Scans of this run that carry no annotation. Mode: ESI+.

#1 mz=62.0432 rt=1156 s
Ion m/z|Intensity %
58.9979|5
59.5213|12
62.0433|100

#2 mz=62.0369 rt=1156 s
Ion m/z|Intensity %
54.9624|7
55.9444|6
57.7064|7
59.5213|16
62.0369|100

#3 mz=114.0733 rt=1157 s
Ion m/z|Intensity %
72.0808|2
72.9371|100
90.9476|64
91.0573|8
108.9583|17

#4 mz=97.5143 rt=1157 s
Ion m/z|Intensity %
55.9347|32
55.9456|5
56.9425|61
56.9651|37
57.9351|3
69.0335|4
70.0651|5
72.9371|100
90.9476|49

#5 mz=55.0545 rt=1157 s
Ion m/z|Intensity %
51.0233|1
53.0026|17
53.0389|37
55.0546|100

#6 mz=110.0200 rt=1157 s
Ion m/z|Intensity %
67.0417|8
68.9428|9
68.9823|7
82.0140|8
82.0651|46
86.9928|31
87.0039|11
100.0241|48
100.8663|8
105.0032|100

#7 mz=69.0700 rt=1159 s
Ion m/z|Intensity %
53.0026|100
69.0702|19

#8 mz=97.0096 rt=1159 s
Ion m/z|Intensity %
55.0180|3
55.9347|100
55.9456|19
69.0305|2
69.0335|13
69.0701|3
71.9404|6
72.9372|3
74.9375|2
78.9971|4
79.0543|3
88.0042|9
88.8925|2
97.0076|33

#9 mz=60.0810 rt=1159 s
Ion m/z|Intensity %
60.0447|100
60.0810|18

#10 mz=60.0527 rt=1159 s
Ion m/z|Intensity %
59.9304|1
60.0447|100
60.0810|21

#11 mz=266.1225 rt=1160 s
Ion m/z|Intensity %
50.0004|3
81.0766|4
142.9820|6
145.1416|4
156.9974|30
185.0283|7
197.0277|7
199.0443|44
201.0594|5
241.0914|100
243.1069|44
266.1239|8

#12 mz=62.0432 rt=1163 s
Ion m/z|Intensity %
58.9981|6
59.5213|13
62.0432|100

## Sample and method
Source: Homo sapiens
Sample: material: plasma; method: LC-MS/MS positive, data-dependent MS2 setting IE1
Data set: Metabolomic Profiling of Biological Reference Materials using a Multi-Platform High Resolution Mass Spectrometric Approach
